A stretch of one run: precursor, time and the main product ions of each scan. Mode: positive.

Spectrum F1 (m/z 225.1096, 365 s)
VS > 50 %:
225.111
M 5–20 %:
84.960 178.966 193.083 210.951
W ≤ 5 %:
97.064 132.903 132.958 145.000 150.968 160.952 165.006 193.124 207.100

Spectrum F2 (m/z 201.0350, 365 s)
VS > 50 %:
154.964 159.013 187.019
S 20–50 %:
106.943 108.959 144.013 144.997
M 5–20 %:
93.935 113.072 114.055 116.966 124.971 130.981 132.903 136.954 172.951 172.977 186.963

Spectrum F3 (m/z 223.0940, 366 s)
VS > 50 %:
223.094
S 20–50 %:
84.960 177.966
M 5–20 %:
90.947 104.951 144.990 145.967 149.023 149.962 162.998 163.029 163.978 190.992 191.067 191.980 192.962 195.978 208.958

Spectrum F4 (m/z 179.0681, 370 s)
VS > 50 %:
179.064
S 20–50 %:
84.960 104.963 132.957
M 5–20 %:
72.937 86.955 90.948 103.939 118.942 119.018 122.974 136.952 146.994 147.020 150.968 151.008 159.013 165.005

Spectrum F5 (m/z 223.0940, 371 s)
VS > 50 %:
223.093
S 20–50 %:
84.960 177.965
M 5–20 %:
90.948 104.951 105.936 144.990 145.967 149.023 149.962 162.997 163.030 163.977 167.973 191.030 191.067 195.979 208.959

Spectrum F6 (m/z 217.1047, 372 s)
VS > 50 %:
203.016 217.104
S 20–50 %:
185.006
M 5–20 %:
84.959 170.990 173.005 189.001 199.022 202.964
W ≤ 5 %:
80.948 154.995 157.017 158.990 175.027 186.969 198.986 203.055 204.018

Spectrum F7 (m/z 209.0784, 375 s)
VS > 50 %:
209.074
S 20–50 %:
84.960 163.000 165.048
M 5–20 %:
102.970 144.994 163.032
W ≤ 5 %:
98.987 101.986 116.998 120.981 145.967 149.012 163.977 166.051 177.010 181.010 191.065

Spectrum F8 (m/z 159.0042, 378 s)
VS > 50 %:
115.015 129.031 146.993
S 20–50 %:
96.938 114.949 116.965 127.035 132.959 146.973
M 5–20 %:
80.945 88.021 92.949 113.019 130.982 132.978 133.024 144.998 147.021

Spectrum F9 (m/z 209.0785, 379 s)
VS > 50 %:
84.960 209.078
S 20–50 %:
163.002
M 5–20 %:
98.987 102.970 144.994 181.009
W ≤ 5 %:
101.986 116.999 119.997 120.981 131.001 135.009 145.967 149.012 163.977 165.048 177.007

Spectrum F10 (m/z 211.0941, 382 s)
VS > 50 %:
211.094
S 20–50 %:
123.041
M 5–20 %:
80.948 84.960 90.948 104.964 118.942 132.903 132.958 150.970 151.078 153.051 164.948 179.028 196.997
W ≤ 5 %:
137.058 179.065 193.086

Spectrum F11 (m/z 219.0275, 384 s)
VS > 50 %:
205.012
M 5–20 %:
156.991 172.950 175.002 187.000 190.994
W ≤ 5 %:
84.960 147.033 154.940 172.984 173.014 176.978 179.048 186.967 189.018 191.060 203.144 206.014

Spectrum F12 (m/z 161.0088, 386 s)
VS > 50 %:
115.015 129.030 132.958 146.993 159.013
S 20–50 %:
96.938 114.948 116.966 127.035 146.973 161.011
M 5–20 %:
80.945 113.019 130.982 133.025 133.065 144.998 147.020

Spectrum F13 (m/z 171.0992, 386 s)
VS > 50 %:
157.018 171.099
S 20–50 %:
158.017
M 5–20 %:
88.952 112.966 128.987
W ≤ 5 %:
78.950 79.949 89.071 101.085 112.946 129.985 143.003 155.003

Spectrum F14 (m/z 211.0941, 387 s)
VS > 50 %:
211.093
S 20–50 %:
123.042
M 5–20 %:
80.948 84.960 90.948 104.963 132.903 132.959 137.060 146.967 150.969 164.949 164.978 168.946 179.031 179.066 193.085 196.997

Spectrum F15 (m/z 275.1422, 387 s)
VS > 50 %:
242.929
S 20–50 %:
84.959 260.942
M 5–20 %:
132.011 154.123 182.907 185.048 200.921 204.947 214.933 215.059 216.911 224.920 232.932 234.924 243.931 250.940 258.114

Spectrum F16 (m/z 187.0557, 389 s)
VS > 50 %:
141.014 172.992
S 20–50 %:
80.945 113.019 116.966 144.997
M 5–20 %:
88.021 98.956 106.944 108.959 122.929 130.981 131.954 140.940 144.961 146.975 154.986 159.984

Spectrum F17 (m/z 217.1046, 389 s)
VS > 50 %:
203.016 217.105
S 20–50 %:
185.007
M 5–20 %:
123.080 170.992 173.005 189.001 199.022 202.965
W ≤ 5 %:
84.960 154.995 160.915 173.080 184.972 186.970 187.021 203.060 204.020

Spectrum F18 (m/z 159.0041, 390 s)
VS > 50 %:
115.014 129.030 146.993
S 20–50 %:
96.938 114.948 116.965 127.035 132.959 133.025 146.973 147.021
M 5–20 %:
80.945 88.022 113.019 130.982 132.978 133.063 144.998

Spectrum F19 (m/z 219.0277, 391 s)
VS > 50 %:
205.011
M 5–20 %:
175.001 186.999 190.994
W ≤ 5 %:
84.960 120.081 156.992 172.951 172.984 173.014 189.015 190.958 191.061 192.964 200.925 203.144 205.056 206.015

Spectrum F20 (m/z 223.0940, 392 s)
VS > 50 %:
223.093
S 20–50 %:
84.960 177.964 205.084
M 5–20 %:
90.947 105.934 144.990 145.966 149.023 149.961 162.998 163.029 163.976 191.981 192.964 195.975 208.957
W ≤ 5 %:
191.026

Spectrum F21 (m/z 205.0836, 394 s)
VS > 50 %:
190.996 205.083
S 20–50 %:
145.967 163.977 177.956 191.971
M 5–20 %:
84.960 127.956 144.962 144.993 158.965 159.016 159.946 163.003 172.984 176.980 186.999
W ≤ 5 %:
175.001

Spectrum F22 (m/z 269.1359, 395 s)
VS > 50 %:
123.041 181.083
S 20–50 %:
84.959
M 5–20 %:
210.898 219.033 222.898 222.974 237.043 240.910 255.053
W ≤ 5 %:
138.065

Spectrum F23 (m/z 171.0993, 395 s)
VS > 50 %:
157.018 158.017
S 20–50 %:
88.953 171.099
M 5–20 %:
78.950 89.071 112.966 114.970 128.986 129.986 143.002 155.002
W ≤ 5 %:
72.044 97.959 110.976 115.970 144.001 156.001

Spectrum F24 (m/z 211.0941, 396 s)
VS > 50 %:
211.093
M 5–20 %:
80.947 84.959 104.964 123.041 132.902 132.958 136.049 150.968 164.948 179.026 193.079 196.996
W ≤ 5 %:
88.969 123.079 136.953 146.965 168.947

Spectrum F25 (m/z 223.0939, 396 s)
VS > 50 %:
223.095
S 20–50 %:
84.960 177.048 177.965 205.044
M 5–20 %:
90.948 105.935 145.967 149.023 149.962 162.999 163.032 163.979 164.040 192.965 195.979 205.085 208.957

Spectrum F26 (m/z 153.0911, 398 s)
VS > 50 %:
84.960
M 5–20 %:
88.952 102.970 111.023
W ≤ 5 %:
56.965 70.980 88.990 93.013 104.948 106.964 116.986 120.981 121.009 125.039 134.996 139.017

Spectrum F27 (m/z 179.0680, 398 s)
VS > 50 %:
84.960 104.963 119.018 132.956 150.968 164.040
S 20–50 %:
72.937 86.955 90.948 103.939 118.942 122.973 136.953 146.994 147.019 151.009 159.013
M 5–20 %:
132.998

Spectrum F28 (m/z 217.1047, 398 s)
VS > 50 %:
203.016 217.104
S 20–50 %:
185.006
M 5–20 %:
84.959 154.995 173.005 186.968 189.001 199.023 202.965
W ≤ 5 %:
80.947 111.044 170.991 173.080 174.987 187.023 188.927 204.016

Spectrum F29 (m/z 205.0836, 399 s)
VS > 50 %:
190.996
S 20–50 %:
145.967 163.977 177.956 191.970 205.082
M 5–20 %:
84.960 96.963 127.956 144.992 158.964 159.014 159.946 163.003 172.986 175.002 176.980
W ≤ 5 %:
181.987

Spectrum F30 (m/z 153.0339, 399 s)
VS > 50 %:
84.960
M 5–20 %:
88.952 102.970 111.023
W ≤ 5 %:
56.965 70.980 88.991 93.012 104.948 106.963 116.986 120.981 121.009 125.039 134.997 139.017 153.031

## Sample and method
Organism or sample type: Mus musculus
Mass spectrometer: Q Exactive HF
Material: pancreatic islets
Dataset: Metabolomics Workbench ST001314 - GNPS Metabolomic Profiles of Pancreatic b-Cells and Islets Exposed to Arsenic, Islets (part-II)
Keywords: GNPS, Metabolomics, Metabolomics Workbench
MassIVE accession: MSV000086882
